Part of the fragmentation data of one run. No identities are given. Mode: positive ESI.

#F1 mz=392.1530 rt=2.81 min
113.0418/26.11,119.0520/36.70,121.0524/19.58,126.0920/21.22,128.1431/36.70,131.0450/35.07,132.0640/34.28,137.0602/20.39,144.1092/26.11,145.0654/20.39,156.1107/35.90,157.0672/26.93,161.0701/25.29,165.0142/18.76,178.0757/34.28,181.0834/27.74,192.9540/30.19,193.9624/22.85,208.9986/19.58,225.0920/69.01,240.0647/39.98,260.1635/100.00,261.1237/50.14,261.1334/25.77,261.9569/20.39,265.1276/30.99,287.1223/19.58,292.1700/21.22,328.1316/24.47,334.2274/22.03,347.1483/19.58,374.1745/39.98,375.1061/20.39,375.1558/22.03,376.9646/24.47,382.7498/22.03

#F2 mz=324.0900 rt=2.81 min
96.0459/6.01,108.0424/6.01,111.0443/42.55,112.0820/6.24,112.1149/14.11,121.0632/6.24,124.9949/8.79,126.0550/10.17,127.0661/6.71,129.0732/6.01,129.0862/21.97,131.9733/6.01,145.0154/8.47,149.0351/11.33,150.0474/8.79,189.0478/6.24,190.0434/11.10,190.0759/13.12,191.0285/8.79,191.0824/6.94,212.0894/33.30,212.0957/13.42,213.0867/9.48,220.0164/7.64,235.0645/12.72,236.0815/6.24,239.0798/11.33,242.1154/7.17,271.1377/6.71,288.1007/88.38,288.1206/41.65,290.1054/16.42,293.1248/8.56,294.1972/12.02,306.1105/100.00,307.1134/14.34

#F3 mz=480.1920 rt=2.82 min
95.0496/9.97,109.1027/6.57,110.0754/8.03,117.0757/7.30,125.0620/7.06,132.0391/6.32,144.1043/11.92,186.0900/5.84,204.0856/5.60,206.9666/8.27,213.0907/100.00,214.0966/49.61,214.1079/9.84,237.0996/9.97,239.0787/6.81,245.0707/5.84,255.9919/5.60,261.1244/6.08,264.1079/10.71,266.0825/22.86,294.0663/8.27,299.0649/11.19,307.1179/7.54,310.1970/6.81,312.1729/13.62,340.2028/16.78,356.1273/7.06,359.1432/6.32,364.1477/7.54,376.0876/6.57,382.0895/8.27,390.1401/5.84,406.1349/6.57,420.2058/6.08,462.2442/6.57,463.2019/9.73

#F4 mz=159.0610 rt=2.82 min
55.9466/2.49,72.9343/2.76,77.0375/6.08,82.9790/5.80,84.9651/4.70,86.0200/2.76,91.0558/7.74,92.0526/2.76,95.0265/7.32,97.9928/2.76,100.9951/8.71,103.0465/2.49,104.0492/47.85,105.0668/2.49,105.0724/4.44,115.0515/8.03,115.0568/21.77,116.0585/8.84,117.0563/100.00,118.0632/16.72,119.0663/3.45,124.0060/2.76,130.0724/5.53,131.0710/6.22,131.0835/11.61,132.0815/3.18,143.0893/4.56,144.0705/2.63,145.0186/6.08,159.0607/2.63

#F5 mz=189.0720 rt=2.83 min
77.0387/21.63,79.0546/3.45,79.0595/6.16,83.0627/100.00,88.9527/3.45,92.0486/3.64,102.0314/3.45,104.0523/6.12,105.0067/3.83,107.0467/66.60,107.0548/17.21,108.0560/3.45,115.0464/3.45,116.0486/4.40,116.0592/11.29,118.0488/3.45,119.0572/3.45,120.0606/5.74,121.0629/3.83,131.0375/4.21,134.0656/3.45,134.1019/4.02,144.0088/4.21,144.0153/3.83,144.0386/3.64,144.0477/5.55,144.0865/4.59,145.1046/4.02,146.0963/4.40,160.0703/4.98,162.0811/4.21,163.0545/4.21,173.1128/4.59,174.1244/4.98,187.0611/8.81,189.0756/6.32

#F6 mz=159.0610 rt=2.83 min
56.0559/6.36,56.9409/3.26,68.9605/3.26,72.9334/3.75,77.0379/9.78,77.0463/3.26,78.0500/10.60,80.0587/10.44,90.0474/6.29,90.0534/3.75,91.0527/11.85,91.0596/5.27,95.0250/3.67,100.9850/3.44,100.9913/7.82,100.9986/3.75,103.0580/4.08,104.0495/15.82,105.0518/3.91,105.0718/7.66,110.9613/3.42,115.0583/9.17,116.0538/17.11,117.0570/100.00,117.0628/32.52,118.0594/10.53,118.0659/4.31,130.0659/13.85,132.0854/10.27,133.0798/4.08,142.9999/10.93,143.0101/8.80,143.0764/3.91,144.0767/3.91,145.0193/7.66,157.0968/8.31

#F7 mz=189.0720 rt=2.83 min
61.9463/5.12,70.0667/5.36,77.0392/24.37,79.0577/9.99,82.9809/4.87,83.0607/100.00,83.0650/27.61,88.0285/5.85,91.0533/9.75,95.0638/6.82,104.0508/11.45,107.0491/91.89,107.0897/5.12,108.0138/6.09,108.0557/14.87,111.0836/5.85,113.9641/6.09,115.0497/9.01,117.0668/4.87,121.0782/4.87,134.0581/4.87,134.0906/6.82,134.0983/5.86,135.0592/11.69,135.0929/5.85,142.0544/7.56,143.0746/5.85,144.0403/5.60,149.0273/5.85,153.0689/5.12,161.0638/5.36,171.0601/5.85,172.0428/11.45,174.0744/5.85,174.1313/7.07,189.0710/15.36

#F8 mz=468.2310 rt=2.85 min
107.0506/6.10,120.0775/13.43,140.1099/5.62,151.0860/7.57,168.0983/16.30,168.1046/12.17,181.9902/5.62,183.0797/10.01,213.0883/100.00,213.1030/15.50,213.1212/10.01,214.0896/19.78,231.0271/6.84,233.0696/10.25,233.8889/8.54,237.9703/7.32,238.0546/7.08,256.0082/9.28,275.7044/6.59,277.0860/6.59,296.0301/7.81,303.0688/8.06,308.1672/6.59,319.1318/7.59,319.1427/6.82,327.9557/6.84,330.1542/10.83,337.1815/8.30,342.1669/8.06,349.1086/7.57,349.2151/12.45,353.1748/7.57,432.1403/6.84,451.1142/7.08,451.1513/9.28,460.7198/6.84

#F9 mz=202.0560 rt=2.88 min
66.0756/3.48,77.0454/4.25,78.0415/8.63,80.0510/4.25,91.0459/2.71,94.0670/3.74,95.0121/3.48,95.0863/4.90,97.0753/8.63,106.0346/2.71,107.0494/14.81,108.0477/5.15,114.9431/3.99,115.0503/2.71,116.0610/2.83,122.0674/2.58,127.0403/2.83,131.0449/3.09,132.0576/2.96,132.0642/3.74,142.0659/9.14,143.0737/100.00,143.0831/17.19,144.0792/12.09,145.0721/7.09,149.0068/3.22,149.0576/2.71,156.0815/2.83,156.0901/5.02,158.0661/4.38,158.1096/9.66,173.0772/3.74,174.0913/4.77,174.0990/3.61,175.0936/5.15,186.0971/5.28

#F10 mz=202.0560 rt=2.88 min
79.0600/2.62,81.0332/2.62,85.0100/13.78,89.0000/2.62,97.0761/8.86,97.0849/2.41,103.0524/2.41,106.9982/2.30,107.0516/8.78,107.0653/3.36,115.0078/2.84,115.0559/3.17,116.0535/2.41,119.0494/4.16,124.9008/5.47,125.0454/2.30,128.0575/2.30,130.0683/3.06,131.0530/3.86,132.9024/2.62,133.0313/2.41,142.0627/6.12,142.0695/6.16,143.0734/100.00,144.0687/3.94,144.0790/7.23,144.1859/2.41,145.0740/2.73,156.0801/3.94,157.0876/9.19,157.0978/4.59,158.0923/2.30,162.0437/4.59,184.0809/6.45,186.0900/2.30,188.0749/2.41

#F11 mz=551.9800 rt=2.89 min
165.9806/7.45,193.9657/100.00,194.9713/10.30,219.0311/2.13,237.9546/41.63,238.9586/2.39,269.9987/2.82,270.0161/6.04,271.0911/2.06,279.1057/2.46,279.9911/3.92,295.0808/3.72,302.3625/2.19,309.0816/2.79,321.9097/2.06,365.1085/2.99,386.1591/2.19,386.9857/3.52,387.0521/3.66,403.1651/4.18,406.0807/2.39,439.1237/2.19,471.1779/2.19,522.3244/2.93,534.2345/2.59,535.5103/2.19

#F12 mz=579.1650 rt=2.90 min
97.0373/30.12,142.0905/44.58,203.0691/39.75,206.9863/68.67,219.0062/30.12,242.1202/34.94,243.0977/28.92,258.0840/49.41,266.9608/39.75,272.0950/28.92,280.0637/33.73,286.1208/37.35,286.1416/30.12,291.0498/28.92,301.1444/38.54,347.1031/51.17,347.1150/53.00,362.0956/44.58,371.1088/28.92,384.1532/47.00,387.0820/34.94,391.1012/28.92,392.1240/55.42,394.9670/56.22,406.2226/96.41,412.1526/30.12,414.1388/30.12,417.1174/100.00,424.1771/63.87,436.2195/31.33,451.1779/28.92,492.1723/54.21,518.1298/28.92,535.8027/31.33,560.2589/48.21,560.6163/39.75

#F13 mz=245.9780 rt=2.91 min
77.0430/9.08,79.0611/7.75,85.0294/15.78,90.0602/18.97,107.0469/12.83,107.0571/13.89,128.0527/9.35,133.0688/7.75,143.0575/8.82,144.0489/15.23,145.0933/22.18,146.0588/13.89,153.9981/11.22,156.0852/19.18,158.0584/8.01,160.0820/12.02,161.9712/11.22,164.0399/8.82,164.0779/17.10,164.0980/8.67,165.0550/11.22,172.1319/10.42,173.0881/23.24,177.1383/9.89,183.0455/7.75,186.0911/10.69,200.0775/13.35,201.1043/7.75,216.0728/10.15,228.1751/10.42,229.0482/7.75,229.1049/8.82,230.0805/100.00,230.0961/41.02,231.0843/11.82,231.0926/11.96

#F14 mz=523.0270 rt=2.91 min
120.0849/9.33,132.0634/5.33,137.0172/12.89,149.9744/7.78,163.0324/10.00,165.0054/9.11,165.0152/18.91,165.0236/15.27,176.9700/19.56,193.9681/11.95,209.0036/100.00,210.0074/14.22,221.1366/5.33,222.0192/7.78,225.0940/9.33,227.0141/5.78,267.0058/6.67,279.0981/10.67,295.0228/8.67,296.0138/12.22,311.1561/6.00,312.1109/6.00,320.1268/5.55,325.1358/5.55,327.1343/5.33,340.0583/6.22,357.0159/22.29,357.0328/12.11,403.2137/5.78,406.1013/5.78,414.0952/6.67,445.2056/6.00,454.7500/6.00,460.1568/5.55,463.9383/7.33,482.1845/7.78

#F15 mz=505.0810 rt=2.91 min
98.9706/10.88,136.0959/8.43,158.9985/65.82,161.0725/13.33,167.0136/7.34,178.1245/6.80,199.1062/6.52,200.1259/6.52,201.0348/7.34,210.9922/10.06,213.1290/7.07,219.0188/13.22,219.0264/35.55,219.0434/22.20,222.0624/8.70,222.0743/10.88,244.0727/8.16,251.9477/8.97,256.1112/10.33,276.1318/19.03,284.8840/10.61,321.1932/7.89,333.1085/7.62,339.0779/100.00,340.0164/8.97,357.1206/8.97,369.0898/12.78,387.1619/7.34,397.0963/6.80,406.1750/10.88,443.1565/8.16,461.1414/6.80,461.1575/9.52,467.1650/6.80,488.1923/8.43,488.3769/9.52

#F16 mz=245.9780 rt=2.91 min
82.0782/11.87,84.9399/8.97,85.0292/27.78,100.0822/25.44,103.0564/9.55,107.0496/7.53,107.0826/15.05,114.0605/9.55,116.0473/9.55,119.0483/8.10,121.0829/20.84,134.1017/7.53,142.0503/7.53,143.0492/12.45,143.0825/14.18,144.0574/11.00,146.0183/9.26,146.0579/8.97,146.0651/9.26,156.0765/11.29,159.0525/35.60,161.0633/13.31,164.0331/20.25,165.1066/15.05,167.1244/18.52,175.9929/13.60,179.0346/8.39,204.1044/10.13,205.1027/14.47,215.0475/8.68,215.0620/13.89,217.0528/8.39,228.1295/14.76,230.0751/36.65,230.0833/100.00,231.0816/11.57

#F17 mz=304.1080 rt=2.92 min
77.0430/41.52,81.0744/100.00,109.0977/39.63,112.1175/57.55,118.0743/99.04,121.0592/44.34,121.0667/35.05,123.0893/50.00,140.0621/49.07,144.0607/41.52,146.0450/38.68,146.0847/33.97,149.0684/33.01,150.0919/50.96,157.0762/45.30,159.0329/31.13,159.0920/53.77,162.0745/40.56,176.0778/48.11,181.0721/33.97,188.0746/37.75,197.0446/63.21,207.0723/33.97,214.1006/58.51,221.0832/33.97,243.1177/40.56,243.1327/72.68,246.1485/48.11,247.1104/38.68,258.0469/41.52,261.1249/57.01,261.1359/93.95,262.1452/35.86,277.1133/50.00,286.1247/37.75,287.0874/40.56

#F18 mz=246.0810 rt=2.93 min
70.0650/8.61,79.0544/8.81,85.0278/13.81,86.0599/6.20,100.0743/28.61,107.0454/12.41,107.0552/8.20,109.0245/6.00,115.0555/7.40,120.0821/16.17,122.0703/9.01,132.0612/8.61,133.0654/8.40,133.0758/6.60,140.0694/13.40,143.0486/8.81,143.0567/6.60,152.0688/7.01,154.0593/7.81,154.1614/9.20,156.0847/20.81,160.1133/6.00,160.9922/8.61,164.0427/8.81,164.0682/8.40,165.0749/6.60,172.0759/7.81,185.0583/7.20,188.0020/7.01,201.0972/7.20,203.0696/6.00,229.1700/10.81,230.0839/100.00,231.0805/8.91,231.0966/11.41,232.1055/7.60

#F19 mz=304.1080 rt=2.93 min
79.0545/21.67,92.0564/17.78,98.0337/33.33,107.0581/18.33,115.0655/30.56,120.0539/18.89,120.0763/15.55,126.0535/45.23,132.0665/15.55,137.0692/27.78,149.0594/23.11,150.1008/28.88,158.0108/20.55,162.0826/20.00,168.0643/24.45,171.0990/31.66,173.0903/17.22,177.8415/16.12,180.0965/16.12,185.0764/20.55,186.0524/15.55,187.0769/18.33,193.0231/21.12,195.1009/18.33,197.0594/15.55,203.1163/15.55,212.1593/29.45,220.1209/31.11,222.0766/32.78,234.1232/18.89,237.0913/61.11,259.0674/24.45,261.1009/20.55,261.1357/100.00,262.0902/17.78,286.1278/42.24

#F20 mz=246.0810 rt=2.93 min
85.0319/7.46,85.0605/4.58,90.0578/4.58,96.0451/4.24,100.0735/16.27,100.9949/4.24,106.0525/4.56,106.0571/4.35,110.0247/4.24,113.0024/4.58,114.9998/4.75,115.0598/4.07,117.0706/4.24,120.0838/5.76,121.0743/8.65,122.0605/5.59,124.0884/6.45,131.0493/6.45,134.0965/4.41,136.1101/4.41,140.0723/12.38,154.0580/5.09,156.0869/21.88,161.0674/5.09,164.0722/6.78,165.0526/4.75,186.0928/4.58,189.0080/9.83,200.0839/6.27,201.0688/6.54,203.0457/6.45,218.1415/4.75,228.0474/4.92,230.0750/29.22,230.0842/100.00,231.0897/37.50

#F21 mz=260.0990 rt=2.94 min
53.0433/4.43,71.0898/4.43,79.0583/5.91,81.0710/7.92,91.0545/37.99,107.0500/97.56,108.0565/5.37,108.0859/4.43,109.0391/4.43,109.0741/4.43,112.1124/5.94,112.1180/5.33,114.0935/13.43,115.0576/4.97,118.9805/4.03,119.0532/100.00,119.8765/5.37,120.0706/4.70,135.0549/3.89,137.0556/33.01,137.0654/30.59,139.0475/6.58,140.9952/5.50,141.9759/4.03,147.0070/8.72,196.1241/8.33,200.0695/4.97,201.1003/5.50,201.1398/4.29,214.0896/20.26,216.0934/14.23,233.1190/5.10,245.1040/41.06,245.1205/6.04,257.9941/4.43,260.0967/12.07

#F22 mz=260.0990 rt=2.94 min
70.0667/3.71,77.0386/4.12,79.0542/3.92,81.0486/3.19,91.0540/28.64,97.0775/3.09,107.0487/77.64,107.0550/18.63,109.0896/3.19,112.1086/7.11,114.0883/5.08,115.0920/6.08,116.9839/3.92,119.0495/100.00,119.0579/15.10,120.0531/6.84,120.0653/7.73,129.0368/3.40,129.0757/4.02,137.0578/8.86,137.0645/15.56,137.0695/7.87,141.0836/3.19,144.0489/3.60,171.0619/6.59,192.9930/3.40,194.0658/3.71,201.0652/4.43,206.0896/5.77,214.0961/5.87,215.0898/3.27,215.1010/6.34,216.0654/5.66,227.0899/3.50,243.1168/4.64,245.1034/24.11

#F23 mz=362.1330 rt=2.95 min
85.0298/2.03,91.0553/6.35,114.0533/3.44,117.0751/2.07,119.0484/28.00,132.0640/14.12,132.0721/12.61,144.0628/2.88,150.0829/3.64,205.0557/3.47,212.1255/5.39,212.1331/3.15,213.0911/100.00,214.0919/14.59,214.1029/6.11,231.1437/2.84,291.1285/2.57,316.1420/2.34,344.1585/2.30,344.1702/3.98,345.1400/3.38

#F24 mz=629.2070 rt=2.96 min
196.0636/52.07,241.0809/47.51,252.1245/54.18,257.0909/62.50,271.1830/89.60,273.0910/68.75,284.0599/41.68,285.0804/50.00,310.1804/54.18,312.1326/54.18,331.1693/54.18,346.0924/100.00,367.1667/43.75,369.0567/41.68,380.1111/41.68,404.2007/41.68,414.9772/62.50,427.1446/43.75,453.6507/62.50,460.2157/91.65,462.1917/62.50,480.0960/56.25,488.0063/54.18,509.2355/52.07,512.0790/54.18,512.1503/43.75,523.1199/70.85,544.1730/52.07,558.3366/62.50,566.0548/43.75,583.1131/50.00,588.0447/72.90,591.1063/43.75,605.2115/68.75,611.2029/52.07,621.2850/43.75

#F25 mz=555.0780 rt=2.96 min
95.0531/2.65,156.0633/3.39,227.1448/2.44,283.0524/3.18,283.2025/2.55,318.0923/2.44,350.1285/2.44,355.2443/4.14,363.1683/2.86,376.1594/2.76,391.1486/10.01,391.1635/14.98,392.1534/4.03,409.1751/2.97,423.2163/4.24,435.1898/2.65,436.2159/2.86,437.1133/8.27,438.0719/2.97,438.1072/2.65,438.2039/4.88,439.1522/3.60,474.1359/2.55,480.2260/2.55,492.2206/3.29,510.2459/2.55,519.0787/32.03,519.1075/2.55,520.0660/4.90,520.0796/11.17,525.8653/2.97,530.8849/4.35,537.0869/100.00,538.0941/30.22,538.3093/7.92,539.0879/2.55

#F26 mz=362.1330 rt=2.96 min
91.0561/3.15,107.0489/2.55,119.0490/25.12,132.0644/16.13,132.0702/5.34,195.0863/2.73,213.0920/100.00,214.0945/8.86

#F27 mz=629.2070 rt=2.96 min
84.0458/19.09,112.0833/30.01,115.0876/30.91,136.0711/18.18,143.0748/27.27,164.0749/20.91,172.0629/25.45,193.0085/18.18,213.1017/18.18,273.2204/19.99,284.0477/29.10,284.1172/19.99,288.1465/19.09,289.0597/35.45,329.0048/46.36,355.1145/18.18,366.2168/21.81,370.1649/27.27,370.7789/22.73,385.1357/33.64,390.1622/30.91,393.1975/100.00,402.0448/26.37,419.0142/20.91,426.0839/24.55,432.1343/19.99,435.2284/25.45,457.2523/48.17,464.0113/24.55,473.2104/34.55,476.8019/19.99,482.4668/29.10,492.1476/19.09,550.1337/19.09,562.8068/27.27,575.3120/19.09

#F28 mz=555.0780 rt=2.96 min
114.0968/2.89,121.0609/2.06,169.1381/2.31,204.1170/2.06,244.1631/4.79,256.0608/2.06,296.1056/2.47,306.1063/5.86,332.0836/3.47,342.0553/2.23,344.3345/2.23,352.0393/4.21,363.1197/3.05,363.1552/4.04,372.2565/2.23,374.6519/2.23,391.1574/18.63,409.1622/4.95,437.0965/4.42,437.1104/4.46,455.1078/3.88,457.0451/3.63,478.2037/3.30,493.2201/2.31,498.1533/4.13,502.2992/2.15,518.5425/3.71,519.0538/3.47,519.0825/31.10,520.0755/5.44,537.0881/100.00,537.1851/4.79,538.0813/3.05,538.1003/6.79,538.2068/3.05,539.0895/3.88

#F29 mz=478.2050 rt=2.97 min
112.1150/11.01,118.0937/9.48,128.0374/15.30,138.0574/12.54,144.0622/9.78,145.0647/9.17,147.0475/14.99,150.0832/8.56,168.0672/10.09,170.0454/9.17,172.1326/13.15,196.1342/11.93,214.1468/100.00,232.1479/11.46,244.1195/10.71,252.1696/8.87,279.1259/14.06,287.1096/11.62,287.1378/9.48,297.0441/10.09,298.1331/9.17,317.1231/13.76,330.1070/9.48,330.1930/9.48,355.0725/10.09,366.2093/11.01,382.1663/22.33,389.1496/14.99,391.1894/11.32,399.2149/15.91,406.0747/13.45,437.1164/12.54,460.2173/97.27,461.2234/15.30,461.2505/11.32,478.2025/16.15

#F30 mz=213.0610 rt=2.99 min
69.0724/2.52,77.0373/2.25,78.0367/2.97,84.9657/4.05,90.9834/2.43,91.0554/100.00,92.0569/7.73,96.0461/6.29,96.0508/2.97,97.0619/2.07,97.9675/2.25,100.9916/2.25,111.0463/2.34,113.0656/6.57,116.0722/2.79,119.0502/17.18,120.0519/3.51,128.0617/4.95,130.0676/2.43,131.0811/3.60,131.0921/3.42,131.9317/3.78,140.0528/14.58,141.0656/3.33,143.0760/2.16,144.0923/3.06,158.0613/5.04,166.0769/4.77,167.0634/8.36,168.0782/8.00,177.0706/5.58,195.0566/8.99,196.0352/2.79,197.0804/2.07,205.0228/2.61,206.1330/3.96

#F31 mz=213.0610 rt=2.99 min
65.0415/6.81,72.0782/2.75,83.0908/3.01,90.9082/3.02,91.0551/100.00,92.0583/4.84,96.0419/3.27,97.0259/5.23,97.0684/2.62,107.0531/3.79,109.1008/2.62,113.0705/11.77,113.9425/2.75,114.0948/5.36,119.0469/16.91,119.0573/11.77,120.0503/10.73,127.0540/5.36,128.0394/3.79,128.0640/3.53,131.0834/5.62,132.0486/5.23,135.1164/3.79,140.0505/4.71,140.0569/3.40,141.0697/2.62,165.0220/4.19,165.0717/5.36,167.0613/9.55,168.1070/3.27,169.0825/3.27,171.0677/3.27,173.0843/2.62,184.0815/2.88,186.0703/5.62,197.0582/2.62

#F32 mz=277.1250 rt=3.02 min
94.0683/2.79,122.0610/29.52,134.0594/2.50,138.0542/13.95,138.0638/5.97,149.0719/100.00,150.0727/2.96,150.0796/4.32,151.0861/4.21,195.0760/9.60,201.0464/3.65

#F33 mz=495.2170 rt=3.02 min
103.0470/15.52,132.1174/14.64,177.0025/13.31,185.0817/17.29,191.0785/14.20,210.1434/11.53,214.1428/19.96,227.0613/18.19,231.0877/15.52,233.1975/13.31,239.0679/20.85,248.0835/14.64,266.0955/14.64,273.0988/15.52,277.1137/23.51,282.0828/19.52,324.0873/20.40,347.1456/19.52,348.1337/15.52,348.1637/100.00,348.1805/26.16,355.0921/18.19,359.1692/12.42,361.0241/23.07,369.0862/11.97,375.2112/12.42,385.1086/13.75,404.1611/15.52,408.9798/22.63,409.1661/29.71,422.1713/12.42,433.2283/16.85,454.1849/12.86,458.6504/16.85,459.2654/11.97,495.2153/29.49

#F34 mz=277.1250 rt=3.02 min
122.0610/34.84,123.0688/2.01,133.0669/5.40,138.0567/22.47,139.0668/2.25,148.0559/2.21,149.0710/100.00,149.0786/26.44,150.0792/10.94,150.0893/3.10,151.0905/3.81,156.0083/2.88,195.0763/13.44,196.0999/2.05,201.0454/4.93,201.0584/4.39,220.1731/2.40,270.1108/2.40

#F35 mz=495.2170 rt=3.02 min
145.0113/6.74,169.0707/13.73,174.1470/6.48,177.0567/6.22,194.0981/7.51,222.1317/6.48,237.0570/6.22,237.1282/8.29,282.1593/6.74,303.1034/6.48,311.0795/11.66,312.7826/6.22,316.0253/10.36,334.1397/11.14,339.1844/9.58,342.0136/9.84,348.1661/100.00,349.8153/13.73,350.2113/6.22,361.1093/9.33,365.1577/6.48,368.1619/8.55,375.2117/7.77,379.1437/9.58,404.0068/8.81,405.0821/11.91,415.1365/6.99,422.2316/6.48,431.8813/9.58,447.2108/6.99,450.1855/23.83,477.2823/8.03,478.1778/6.99,478.2377/11.91,478.2628/10.36,495.2125/45.26

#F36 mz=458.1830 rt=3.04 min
112.0347/11.41,112.0416/21.02,129.1117/10.12,137.0675/9.86,141.1007/7.53,167.0678/15.56,169.0673/29.59,191.0719/11.93,194.0938/14.27,194.1199/100.00,194.1307/21.69,197.0115/7.53,197.1334/18.16,209.0929/8.82,214.1380/7.53,214.1468/12.18,216.0776/15.83,225.1327/21.28,226.1464/7.26,239.0933/8.04,266.9443/8.04,279.1726/6.49,290.1116/12.72,298.0081/12.46,299.0826/8.56,309.2246/16.87,320.1754/11.68,338.1174/7.01,340.2500/6.74,347.1727/14.01,384.2128/7.78,412.1710/7.01,422.1479/10.89,423.0750/9.08,441.1340/7.01,441.2008/11.16

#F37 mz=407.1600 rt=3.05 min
77.0444/52.23,86.0987/27.78,116.0728/63.36,121.0393/24.45,122.0650/34.44,135.0278/24.45,141.0526/26.67,142.0872/33.35,154.0932/38.89,155.0872/28.90,158.0556/34.44,162.1018/33.35,178.0935/31.11,194.0441/56.66,206.0795/51.14,236.0979/24.45,238.2727/36.68,244.0916/25.57,245.0964/41.13,253.0377/26.67,259.0603/34.44,262.1541/65.56,265.1081/26.67,280.1712/100.00,300.1461/26.67,324.9679/53.33,345.0707/27.78,346.1745/26.67,347.1393/34.44,348.0790/28.90,348.1482/25.57,353.1829/27.78,364.2098/37.80,371.1716/43.34,389.1484/33.35,390.1476/36.68

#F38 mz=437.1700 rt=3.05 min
100.0798/100.00,110.0756/50.75,111.0460/37.33,119.0555/55.25,137.0298/52.26,148.0672/37.33,162.0394/49.28,169.0774/44.78,195.1148/64.17,202.0471/43.31,225.0454/38.81,238.1211/38.81,241.1247/92.58,249.0146/37.33,251.2722/41.80,261.1345/49.28,265.0901/37.33,276.0882/37.33,280.1671/70.14,301.0521/38.81,301.9678/43.31,305.1568/79.13,311.1849/64.17,323.0154/47.77,330.1550/53.74,342.1385/55.25,349.1267/52.26,353.1291/44.78,361.8151/52.26,372.1234/91.07,380.0780/40.32,392.2106/97.04,419.2184/74.67,420.2035/44.78,424.1297/67.19,437.1667/88.06

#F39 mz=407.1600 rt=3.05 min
119.0500/44.27,120.0832/60.65,122.0619/77.04,141.1000/55.75,146.1003/39.35,154.0843/37.71,160.0376/36.07,178.0182/36.07,182.0275/40.99,182.0808/47.53,192.0888/50.81,202.0143/40.99,206.1127/47.53,210.0737/63.93,213.1573/44.27,218.1513/37.71,245.1527/40.99,257.0599/49.19,261.0835/65.59,263.0641/50.81,264.1739/39.35,267.0404/83.60,267.1435/63.93,275.1216/39.35,280.1732/60.65,284.3252/49.19,307.1671/93.44,326.9904/45.91,335.1702/50.81,349.1368/39.35,350.6736/42.63,360.1130/40.99,378.1874/44.27,381.6988/100.00,385.8236/37.71,389.0315/40.99

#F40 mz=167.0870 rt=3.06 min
67.9388/13.37,68.0478/5.20,77.0386/5.71,77.0433/7.08,78.0424/5.20,81.0657/5.45,82.9835/8.17,84.9586/100.00,84.9633/31.84,85.0442/5.69,85.0662/5.20,85.0754/18.86,85.0802/7.23,85.9648/6.44,88.0294/6.93,92.0527/4.70,93.0690/15.34,96.0318/6.44,100.9851/4.70,101.9806/5.94,106.0704/5.69,108.0448/4.46,122.0444/4.70,127.0520/11.14,127.0607/6.68,138.0761/4.70,139.0440/6.44,139.0511/10.64,149.0578/5.45,152.0592/4.70,165.0710/4.95

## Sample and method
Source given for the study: cover crops
Preparation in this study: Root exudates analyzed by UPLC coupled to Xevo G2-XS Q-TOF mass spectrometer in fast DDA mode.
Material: root exudate
Dataset: CoverCrop RootExudates LCMS/MS DDA
MassIVE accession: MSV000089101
